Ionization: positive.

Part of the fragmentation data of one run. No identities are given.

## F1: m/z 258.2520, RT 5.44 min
[62.0623,88]
[71.0889,274]
[72.0476,642]
[85.1046,144]
[86.0642,58]
[86.9592,211]
[90.0617,54]
[96.0861,61]
[115.0620,63]
[117.0703,126]
[118.9176,92]
[118.9268,136]
[122.9524,101]
[169.1075,101]
[172.1195,67]
[187.0213,70]
[196.7759,61]
[198.1157,74]
[200.9100,310]
[200.9343,171]
[212.2435,101]
[212.2630,81]
[213.2443,61]
[229.0988,105]
[230.2560,999]
[231.2609,88]
[240.2361,231]
[258.2496,70]

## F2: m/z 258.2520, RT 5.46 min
[60.0840,46]
[71.0893,341]
[72.0484,999]
[73.0533,50]
[77.0453,51]
[85.1047,164]
[86.0681,107]
[105.0718,61]
[128.0621,48]
[131.0528,78]
[141.0816,50]
[149.0710,107]
[157.0718,46]
[165.0768,48]
[180.9016,74]
[188.0379,93]
[197.1045,51]
[202.0942,53]
[205.1902,55]
[212.2440,564]
[214.2478,53]
[224.1676,72]
[230.2578,677]
[231.0983,46]
[231.1197,63]
[231.2602,263]
[240.2392,199]
[241.2505,144]

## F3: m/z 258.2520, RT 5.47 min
[57.0723,59]
[72.0477,983]
[73.0322,57]
[84.0962,64]
[85.1058,166]
[91.0579,64]
[98.0641,80]
[113.0755,80]
[128.0542,64]
[129.0861,98]
[134.1065,61]
[145.1117,50]
[169.1114,52]
[172.1282,75]
[178.0816,112]
[187.1013,64]
[191.0803,57]
[200.9253,59]
[201.0647,93]
[212.2483,387]
[219.1177,77]
[220.8462,139]
[227.1548,55]
[230.2574,999]
[231.2653,143]
[240.2479,348]
[241.2453,52]
[255.1115,61]

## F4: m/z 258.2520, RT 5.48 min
[57.0730,219]
[62.0633,72]
[71.0911,305]
[72.0483,999]
[72.0969,59]
[83.0874,53]
[85.1045,129]
[86.0631,116]
[107.0779,101]
[116.0561,59]
[122.0983,151]
[126.0935,59]
[127.0552,153]
[133.1043,55]
[140.0584,77]
[141.0787,70]
[157.9659,99]
[180.9296,59]
[181.0912,64]
[188.1204,85]
[212.1057,64]
[212.2434,267]
[219.1014,70]
[230.2563,997]
[231.1255,68]
[231.2486,144]
[240.2368,622]
[241.2462,107]

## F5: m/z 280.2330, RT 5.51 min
[79.0606,999]
[81.0734,150]
[128.0656,168]
[134.1033,161]
[134.8951,383]
[134.9151,371]
[135.1198,185]
[137.1385,150]
[138.8898,580]
[139.0519,197]
[149.0273,155]
[151.9145,203]
[155.0907,161]
[163.0682,203]
[165.0742,640]
[168.9372,191]
[170.1208,161]
[180.9283,383]
[182.1141,168]
[182.9257,161]
[186.1483,281]
[193.1125,155]
[198.9382,801]
[199.9199,227]
[199.9387,161]
[221.0703,197]
[222.1413,197]
[248.1422,227]

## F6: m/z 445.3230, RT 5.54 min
[81.0740,334]
[91.0587,691]
[93.0742,999]
[95.0916,639]
[105.0748,997]
[107.0905,452]
[117.0746,734]
[119.0896,654]
[121.1068,396]
[129.0735,413]
[131.0912,793]
[133.1069,402]
[143.0904,759]
[145.1069,843]
[147.1232,498]
[155.0900,421]
[157.1079,306]
[159.1227,305]
[169.1057,685]
[171.1234,409]
[181.1107,711]
[183.1224,368]
[185.1398,410]
[195.1232,337]
[197.1399,378]
[209.1402,368]
[221.1376,398]
[235.1584,350]

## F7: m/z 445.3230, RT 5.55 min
[81.0728,228]
[91.0586,767]
[93.0745,699]
[95.0909,435]
[105.0744,903]
[107.0906,357]
[117.0745,524]
[119.0899,542]
[131.0907,551]
[133.1070,522]
[143.0936,563]
[145.1061,999]
[147.1222,321]
[157.1079,504]
[159.1233,286]
[167.0902,304]
[169.1051,557]
[171.1178,410]
[181.1064,253]
[183.1241,538]
[185.1390,220]
[195.1231,233]
[197.1406,254]
[207.1207,376]
[223.1527,275]
[235.1569,240]
[237.1719,235]
[249.1746,286]

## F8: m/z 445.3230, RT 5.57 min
[81.0737,264]
[91.0578,596]
[93.0727,578]
[95.0917,344]
[105.0756,999]
[107.0898,515]
[117.0759,383]
[119.0917,981]
[121.1085,299]
[128.0679,300]
[129.0750,266]
[131.0904,564]
[133.1057,632]
[143.0919,655]
[145.1068,986]
[155.0923,490]
[157.1066,350]
[159.1204,395]
[169.1060,489]
[171.1226,596]
[181.1091,248]
[183.1232,501]
[185.1383,346]
[195.1209,632]
[197.1402,434]
[209.1386,298]
[235.1585,230]
[445.3252,328]

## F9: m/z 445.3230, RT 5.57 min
[91.0587,582]
[93.0736,530]
[95.0907,229]
[105.0744,999]
[107.0921,362]
[117.0730,306]
[119.0911,547]
[121.1068,250]
[129.0756,521]
[131.0894,803]
[133.1072,430]
[142.0832,324]
[143.0919,307]
[145.1072,846]
[155.0923,291]
[157.1075,316]
[167.0926,223]
[169.1079,401]
[171.1249,313]
[181.1071,234]
[183.1232,606]
[185.1406,360]
[195.1232,238]
[197.1396,503]
[207.1228,339]
[221.1358,210]
[223.1562,226]
[235.1559,270]

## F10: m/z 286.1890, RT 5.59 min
[128.0682,41]
[129.0765,42]
[156.0865,316]
[157.0946,208]
[169.0952,54]
[170.1028,999]
[171.1096,839]
[172.1161,200]
[184.1182,240]
[240.1831,40]

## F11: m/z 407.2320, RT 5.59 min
[86.1011,57]
[94.0302,87]
[104.0752,67]
[105.0738,67]
[110.1178,60]
[125.0024,75]
[130.0898,60]
[131.0973,95]
[132.0555,72]
[136.0725,70]
[140.0752,62]
[142.0807,72]
[148.0781,62]
[169.0848,57]
[174.0801,57]
[193.1087,62]
[195.1196,57]
[198.1209,62]
[209.1388,57]
[217.1291,57]
[223.1591,77]
[251.0291,57]
[262.1874,70]
[289.8575,90]
[305.1894,107]
[307.1093,62]
[350.2171,67]
[407.2332,999]

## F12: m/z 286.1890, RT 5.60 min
[156.0869,278]
[157.0935,139]
[170.1028,999]
[171.1103,688]
[172.1173,174]
[184.1189,202]
[185.1221,41]
[198.1347,46]

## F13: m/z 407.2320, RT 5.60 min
[84.0828,38]
[100.0611,35]
[100.1389,134]
[105.0766,51]
[111.0536,38]
[119.0875,41]
[121.0667,42]
[135.1011,35]
[143.0967,35]
[157.1134,50]
[183.1304,125]
[217.1268,35]
[217.1977,42]
[227.1799,38]
[238.2119,50]
[242.1019,107]
[253.1990,35]
[259.0961,35]
[259.1396,36]
[265.0677,38]
[268.9900,38]
[274.1633,50]
[283.1669,50]
[292.9918,35]
[320.1389,36]
[331.8222,36]
[358.2293,35]
[407.2286,999]

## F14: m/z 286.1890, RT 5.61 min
[156.0871,300]
[157.0942,177]
[170.1025,999]
[171.1096,660]
[172.1163,178]
[184.1198,187]
[240.1829,56]

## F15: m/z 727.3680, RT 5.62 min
[107.0537,170]
[117.0592,391]
[133.0698,41]
[135.0859,999]
[136.0884,60]
[145.0713,53]
[147.0872,50]
[173.1020,459]
[191.1127,53]
[325.1897,42]
[457.2538,62]

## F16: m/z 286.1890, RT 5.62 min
[156.0870,279]
[157.0941,165]
[170.1024,999]
[171.1100,717]
[172.1171,190]
[184.1188,222]
[198.1334,45]

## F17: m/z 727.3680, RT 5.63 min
[107.0535,159]
[117.0598,431]
[133.0705,45]
[135.0855,999]
[136.0878,69]
[145.0702,55]
[147.0846,56]
[173.1025,490]
[174.1057,60]
[191.1137,98]
[325.1889,57]
[457.2487,79]

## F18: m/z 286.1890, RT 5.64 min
[155.0894,75]
[156.0857,232]
[157.0932,186]
[170.1026,999]
[171.1092,709]
[172.1157,161]
[184.1197,134]
[197.1265,47]
[240.1821,46]

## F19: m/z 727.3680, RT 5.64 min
[107.0545,197]
[117.0598,514]
[133.0702,43]
[135.0857,999]
[136.0886,61]
[145.0695,57]
[147.0866,50]
[173.1026,492]
[191.1144,93]
[233.1240,44]
[325.1909,58]
[457.2496,103]

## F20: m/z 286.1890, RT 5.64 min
[88.0795,50]
[128.0675,44]
[142.0820,59]
[155.0881,51]
[156.0867,339]
[157.0920,312]
[168.0868,75]
[170.1031,999]
[171.1097,756]
[172.1152,327]
[184.1180,268]
[196.1200,82]
[197.1235,57]
[198.1380,55]
[240.1844,79]

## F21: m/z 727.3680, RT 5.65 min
[107.0541,170]
[117.0601,405]
[135.0858,999]
[136.0900,57]
[145.0708,47]
[147.0874,67]
[173.1024,524]
[174.1058,54]
[191.1135,75]
[233.1235,52]
[325.1921,45]
[457.2534,97]

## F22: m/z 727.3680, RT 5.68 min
[107.0548,127]
[117.0611,473]
[135.0859,999]
[136.0904,88]
[145.0733,64]
[147.0837,58]
[173.1029,579]
[174.1068,53]
[191.1143,103]
[209.1228,55]
[233.1243,40]
[457.2500,99]
[458.2577,50]

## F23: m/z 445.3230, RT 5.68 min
[81.0744,347]
[91.0594,626]
[93.0747,572]
[95.0907,506]
[105.0758,999]
[107.0907,515]
[117.0738,249]
[119.0900,681]
[131.0903,546]
[133.1066,373]
[143.0912,684]
[145.1091,514]
[155.0911,390]
[157.1066,236]
[159.1212,293]
[166.0815,264]
[167.0923,330]
[171.1232,419]
[181.1111,353]
[183.1235,623]
[185.1379,231]
[195.1265,504]
[197.1381,358]
[199.1542,250]
[207.1225,289]
[209.1420,271]
[221.1354,403]
[445.3217,234]

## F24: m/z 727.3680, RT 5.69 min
[107.0536,188]
[117.0598,346]
[133.0684,62]
[135.0860,999]
[136.0869,65]
[145.0720,53]
[145.1086,58]
[147.0856,90]
[173.1002,537]
[174.1060,59]
[191.1172,105]
[209.1222,54]
[233.1272,78]
[249.1398,49]
[457.2565,65]

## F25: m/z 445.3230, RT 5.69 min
[77.0436,251]
[91.0592,571]
[93.0739,704]
[95.0893,277]
[105.0741,999]
[107.0907,349]
[119.0901,597]
[129.0765,265]
[131.0907,843]
[133.1069,679]
[141.0765,248]
[143.0921,742]
[145.1069,710]
[147.1208,327]
[155.0916,501]
[157.1071,531]
[159.1227,504]
[169.1066,362]
[171.1220,404]
[181.1080,407]
[183.1233,611]
[185.1394,613]
[195.1248,393]
[197.1429,583]
[207.1251,539]
[209.1404,366]
[223.1551,421]
[235.1546,286]

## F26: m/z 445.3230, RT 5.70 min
[79.0593,301]
[91.0591,999]
[93.0746,534]
[105.0744,928]
[107.0924,298]
[119.0909,579]
[121.1049,281]
[129.0748,322]
[131.0911,537]
[133.1069,312]
[143.0913,899]
[145.1055,824]
[155.0907,547]
[157.1048,619]
[159.1201,371]
[169.1060,439]
[171.1225,417]
[181.1060,316]
[182.1129,302]
[183.1223,372]
[185.1383,365]
[195.1266,268]
[209.1383,289]
[211.1559,296]
[223.1576,314]
[235.1574,267]
[237.1737,281]
[249.1708,319]

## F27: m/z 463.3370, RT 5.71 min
[81.0747,283]
[91.0586,658]
[93.0743,715]
[95.0907,692]
[105.0745,999]
[107.0929,591]
[117.0714,312]
[119.0908,753]
[129.0766,361]
[131.0901,512]
[133.1069,298]
[135.1226,248]
[143.0905,707]
[145.1060,602]
[147.1201,299]
[155.0911,438]
[157.1069,264]
[159.1233,475]
[169.1058,336]
[171.1215,356]
[181.1089,400]
[182.1119,283]
[183.1230,555]
[185.1382,480]
[195.1252,251]
[197.1392,477]
[199.1557,322]
[211.1566,389]

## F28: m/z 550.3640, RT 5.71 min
[114.0964,999]
[115.0990,163]
[121.0939,40]
[339.2970,144]

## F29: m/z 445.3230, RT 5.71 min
[91.0584,804]
[93.0754,509]
[95.0906,512]
[105.0738,999]
[107.0898,451]
[117.0738,649]
[119.0889,631]
[121.1028,347]
[129.0765,525]
[131.0910,695]
[133.1070,567]
[143.0934,491]
[145.1063,905]
[147.1217,514]
[155.0921,392]
[157.1061,678]
[159.1251,557]
[169.1077,619]
[171.1232,445]
[181.1085,371]
[183.1234,557]
[185.1419,564]
[195.1239,586]
[209.1398,419]
[211.1555,487]
[221.1402,504]
[223.1566,337]
[235.1585,360]

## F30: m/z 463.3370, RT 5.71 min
[81.0740,387]
[91.0573,619]
[93.0740,536]
[95.0890,376]
[105.0735,911]
[107.0893,598]
[109.1055,362]
[117.0759,320]
[119.0912,580]
[131.0905,410]
[133.1062,351]
[142.0817,310]
[143.0899,406]
[145.1070,999]
[147.1230,311]
[155.0895,316]
[156.0997,403]
[157.1091,430]
[159.1240,467]
[167.0903,310]
[169.1084,629]
[171.1241,315]
[173.1389,334]
[185.1396,573]
[197.1399,542]
[199.1550,436]
[211.1554,305]
[223.1566,407]

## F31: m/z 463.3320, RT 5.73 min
[91.0583,702]
[93.0758,457]
[95.0890,624]
[105.0742,999]
[107.0883,272]
[113.0636,246]
[117.0736,249]
[119.0898,844]
[121.1088,389]
[129.0726,283]
[131.0912,709]
[133.1068,573]
[141.0762,270]
[143.0891,577]
[145.1066,790]
[147.1210,412]
[155.0919,477]
[157.1093,796]
[159.1233,468]
[169.1095,592]
[171.1209,612]
[181.1051,438]
[183.1248,845]
[185.1380,636]
[195.1241,243]
[197.1399,716]
[198.1451,299]
[207.1218,267]

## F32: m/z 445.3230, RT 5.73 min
[79.0577,300]
[81.0738,260]
[91.0576,742]
[93.0749,563]
[95.0908,264]
[105.0742,999]
[107.0897,434]
[117.0746,390]
[119.0924,526]
[131.0919,642]
[133.1023,881]
[143.0908,681]
[145.1063,792]
[147.1213,272]
[155.0918,418]
[156.0983,308]
[157.1076,414]
[159.1219,620]
[169.1062,378]
[171.1219,643]
[173.1395,274]
[181.1084,382]
[183.1225,663]
[185.1422,434]
[195.1254,312]
[207.1231,237]
[209.1362,520]
[223.1540,271]

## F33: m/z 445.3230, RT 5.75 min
[81.0742,254]
[91.0589,729]
[93.0747,763]
[105.0742,999]
[107.0913,273]
[117.0765,583]
[119.0899,567]
[128.0663,367]
[129.0762,329]
[131.0914,465]
[133.1063,309]
[143.0908,626]
[145.1068,690]
[155.0911,330]
[156.0978,255]
[157.1061,446]
[159.1240,273]
[167.0950,257]
[169.1058,264]
[171.1242,401]
[181.1082,265]
[183.1230,390]
[185.1345,320]
[195.1238,375]
[197.1419,323]
[207.1223,275]
[209.1374,326]
[221.1385,321]

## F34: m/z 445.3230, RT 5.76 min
[91.0576,644]
[93.0749,529]
[95.0909,241]
[105.0748,999]
[107.0889,623]
[117.0746,235]
[119.0903,506]
[128.0676,213]
[129.0740,231]
[131.0913,511]
[133.1076,300]
[143.0901,621]
[145.1075,645]
[147.1214,234]
[155.0926,433]
[157.1085,410]
[159.1250,252]
[167.0913,288]
[169.1091,378]
[171.1253,393]
[181.1088,346]
[183.1226,388]
[185.1382,333]
[195.1227,407]
[197.1406,286]
[199.1548,253]
[209.1400,249]
[249.1757,221]

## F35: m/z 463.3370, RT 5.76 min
[79.0576,374]
[81.0745,221]
[91.0586,534]
[93.0734,518]
[95.0888,697]
[105.0749,854]
[107.0912,405]
[117.0731,223]
[119.0899,511]
[121.0684,225]
[121.1074,218]
[129.0763,232]
[131.0908,676]
[133.1063,562]
[143.0894,897]
[145.1052,999]
[147.1239,457]
[155.0927,350]
[157.1069,480]
[159.1228,418]
[169.1055,450]
[171.1209,487]
[182.1138,360]
[183.1216,737]
[185.1370,412]
[195.1205,372]
[197.1391,488]
[209.1381,228]

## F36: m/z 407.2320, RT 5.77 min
[118.0684,31]
[119.0869,29]
[137.0377,39]
[147.0881,30]
[153.0831,26]
[162.0647,43]
[177.0102,29]
[190.1254,31]
[195.1190,76]
[213.1011,238]
[217.1270,190]
[218.1303,54]
[229.1360,61]
[233.1337,29]
[249.1052,48]
[275.0945,31]
[290.0378,27]
[301.1890,42]
[338.8551,119]
[345.0046,29]
[356.8760,33]
[358.2578,29]
[363.2005,294]
[364.1894,31]
[364.2210,77]
[391.2447,30]
[392.2572,34]
[407.2296,999]

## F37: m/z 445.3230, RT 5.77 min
[79.0571,246]
[91.0583,437]
[93.0737,491]
[95.0887,304]
[105.0750,779]
[107.0897,254]
[117.0756,339]
[119.0905,720]
[129.0744,278]
[131.0908,601]
[133.1086,361]
[143.0914,333]
[145.1076,999]
[155.0911,381]
[157.1066,485]
[169.1069,652]
[171.1241,452]
[181.1075,406]
[182.1164,202]
[183.1218,417]
[185.1402,488]
[195.1238,421]
[197.1416,366]
[209.1389,326]
[219.1254,260]
[223.1575,372]
[249.1723,220]
[445.3260,198]

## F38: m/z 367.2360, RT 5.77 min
[77.0423,161]
[79.0582,139]
[81.0755,75]
[91.0591,999]
[93.0745,126]
[95.0561,149]
[95.0882,75]
[96.0556,61]
[97.0323,64]
[103.0593,241]
[105.0741,149]
[107.0541,103]
[115.0564,100]
[117.0750,78]
[119.0546,451]
[119.0920,102]
[121.0705,59]
[123.0488,110]
[128.0657,84]
[129.0757,112]
[131.0908,187]
[141.0733,82]
[142.0826,69]
[144.0874,59]
[145.1055,91]
[159.1279,61]
[165.0797,67]
[167.0920,63]

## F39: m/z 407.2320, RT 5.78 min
[95.0870,40]
[131.0657,209]
[133.0570,33]
[133.1539,41]
[143.0920,57]
[145.1088,39]
[163.0571,41]
[196.9203,40]
[207.1548,45]
[211.0105,34]
[213.0979,127]
[217.1323,334]
[219.1399,38]
[244.9044,41]
[248.1618,52]
[252.1451,46]
[255.1496,41]
[269.0716,36]
[277.1765,33]
[284.1535,34]
[285.1613,43]
[305.9794,109]
[306.1095,35]
[338.8601,59]
[362.3578,35]
[363.2051,183]
[364.2158,36]
[407.2312,999]

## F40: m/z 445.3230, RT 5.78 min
[81.0742,284]
[91.0585,582]
[93.0736,605]
[95.0897,399]
[105.0737,686]
[107.0907,525]
[119.0900,511]
[129.0754,384]
[131.0923,930]
[133.1077,654]
[135.1245,226]
[141.0746,227]
[143.0905,727]
[145.1090,999]
[146.1073,231]
[155.0937,410]
[157.1065,687]
[159.1223,520]
[169.1079,610]
[171.1249,569]
[181.1068,345]
[183.1234,446]
[185.1367,317]
[195.1249,360]
[196.1312,251]
[197.1376,301]
[207.1264,323]
[235.1552,294]

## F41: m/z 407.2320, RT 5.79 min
[130.0711,31]
[141.0749,70]
[143.0777,48]
[143.0897,47]
[168.9643,28]
[172.1207,52]
[173.0942,49]
[181.0874,24]
[197.1150,27]
[208.9944,27]
[210.8868,30]
[217.1306,165]
[218.1388,24]
[238.1936,27]
[265.1043,162]
[277.1094,27]
[294.1124,27]
[297.1891,25]
[303.2004,74]
[305.9913,30]
[307.1544,26]
[347.2939,26]
[363.2026,577]
[364.2050,28]
[374.8712,26]
[374.8953,45]
[383.1506,70]
[407.2292,999]

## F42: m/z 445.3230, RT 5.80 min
[77.0444,315]
[91.0582,441]
[93.0745,603]
[95.0914,279]
[105.0742,999]
[107.0903,318]
[117.0749,432]
[119.0890,615]
[129.0751,316]
[131.0911,560]
[133.1059,403]
[141.0744,203]
[142.0854,306]
[143.0907,613]
[145.1050,876]
[155.0911,255]
[157.1095,458]
[159.1233,206]
[169.1057,316]
[171.1251,242]
[181.1105,225]
[183.1233,423]
[185.1380,241]
[195.1242,408]
[197.1443,239]
[211.1493,217]
[223.1590,259]
[237.1672,220]

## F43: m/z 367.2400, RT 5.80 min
[77.0431,287]
[79.0563,125]
[91.0583,999]
[92.0616,138]
[93.0730,168]
[95.0542,161]
[95.0904,119]
[103.0583,517]
[105.0751,174]
[115.0602,162]
[117.0760,174]
[119.0540,609]
[119.0925,98]
[123.0473,208]
[129.0743,377]
[131.0542,84]
[131.0916,145]
[133.1081,81]
[141.0751,85]
[143.0877,261]
[145.0732,74]
[145.1100,255]
[147.0503,77]
[153.0755,92]
[167.0962,73]
[169.1005,82]
[181.1084,98]
[193.1094,89]

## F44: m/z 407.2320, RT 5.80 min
[58.0691,40]
[81.0741,39]
[105.0787,42]
[109.0661,39]
[119.0884,54]
[125.0623,119]
[134.1144,37]
[142.0872,39]
[143.1000,68]
[157.0732,43]
[195.1257,49]
[210.0975,69]
[213.0965,224]
[215.0851,49]
[217.1249,151]
[222.2663,142]
[229.2306,60]
[234.9568,46]
[268.0161,45]
[287.8744,51]
[292.0049,45]
[328.1732,42]
[363.2077,618]
[364.2041,146]
[365.2130,43]
[374.8866,48]
[391.2263,65]
[407.2277,999]

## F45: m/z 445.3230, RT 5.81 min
[81.0730,290]
[91.0584,660]
[93.0735,609]
[105.0745,999]
[107.0915,409]
[109.1048,303]
[117.0738,273]
[119.0910,798]
[121.1069,269]
[131.0902,497]
[133.1052,417]
[143.0917,436]
[145.1060,892]
[147.1220,343]
[155.0901,253]
[157.1052,250]
[159.1213,342]
[169.1076,535]
[170.1079,252]
[171.1216,340]
[181.1080,420]
[183.1234,391]
[185.1371,284]
[195.1236,346]
[197.1390,384]
[209.1411,428]
[211.1566,310]
[275.1901,295]

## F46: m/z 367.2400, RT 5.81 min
[77.0433,226]
[79.0552,140]
[91.0591,999]
[92.0605,74]
[95.0508,110]
[95.0914,86]
[103.0582,437]
[105.0756,172]
[115.0573,107]
[117.0752,311]
[119.0549,433]
[120.0589,111]
[123.0494,67]
[128.0663,110]
[129.0752,228]
[131.0905,160]
[141.0775,68]
[143.0910,103]
[145.1094,166]
[147.0498,89]
[157.1086,105]
[165.0750,72]
[167.0901,76]
[169.1075,160]
[179.0907,76]
[207.1263,70]
[231.1088,84]
[287.8607,131]

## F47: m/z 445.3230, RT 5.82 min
[91.0589,733]
[93.0747,759]
[95.0886,407]
[105.0741,999]
[107.0911,622]
[117.0747,591]
[119.0911,565]
[129.0752,387]
[131.0876,927]
[133.1065,556]
[143.0915,945]
[145.1066,924]
[147.1217,470]
[155.0934,442]
[156.0971,412]
[157.1052,593]
[159.1224,531]
[169.1071,722]
[181.1072,437]
[183.1227,711]
[193.1074,384]
[195.1224,573]
[196.1298,401]
[197.1407,441]
[207.1226,562]
[221.1416,433]
[223.1545,393]
[445.3227,499]

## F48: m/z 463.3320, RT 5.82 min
[79.0597,263]
[91.0589,737]
[93.0742,411]
[95.0909,401]
[105.0749,999]
[107.0893,631]
[117.0745,344]
[119.0906,568]
[129.0750,352]
[131.0918,650]
[133.1066,410]
[143.0916,559]
[145.1065,907]
[147.1221,419]
[155.0909,304]
[157.1065,543]
[159.1243,546]
[169.1076,260]
[171.1237,608]
[173.1390,280]
[183.1213,726]
[185.1387,450]
[195.1223,416]
[197.1378,439]
[199.1559,349]
[209.1374,336]
[211.1565,395]
[239.1842,265]

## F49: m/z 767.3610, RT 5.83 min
[135.0833,85]
[707.3389,702]
[708.3415,260]
[709.3505,52]
[767.3604,999]

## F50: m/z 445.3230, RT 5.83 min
[81.0737,202]
[91.0588,613]
[93.0749,472]
[95.0903,313]
[105.0743,999]
[107.0901,375]
[117.0746,231]
[119.0905,485]
[121.1062,293]
[129.0765,241]
[131.0900,616]
[133.1063,249]
[143.0896,529]
[145.1055,583]
[155.0936,202]
[157.1055,387]
[159.1204,296]
[169.1071,279]
[171.1225,475]
[181.1080,399]
[183.1212,362]
[185.1394,296]
[195.1236,424]
[197.1365,339]
[199.1539,203]
[207.1238,283]
[209.1379,233]
[237.1704,253]

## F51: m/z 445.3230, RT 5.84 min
[91.0578,819]
[93.0733,617]
[95.0896,236]
[105.0745,887]
[107.0899,285]
[117.0761,259]
[119.0905,578]
[129.0731,418]
[131.0894,341]
[133.1063,412]
[141.0751,315]
[143.0921,613]
[145.1062,999]
[147.1223,228]
[155.0898,466]
[157.1090,454]
[159.1231,478]
[169.1074,444]
[171.1225,744]
[181.1089,454]
[182.1119,233]
[183.1221,480]
[185.1372,308]
[195.1243,413]
[197.1379,414]
[209.1374,330]
[211.1530,233]
[221.1440,328]
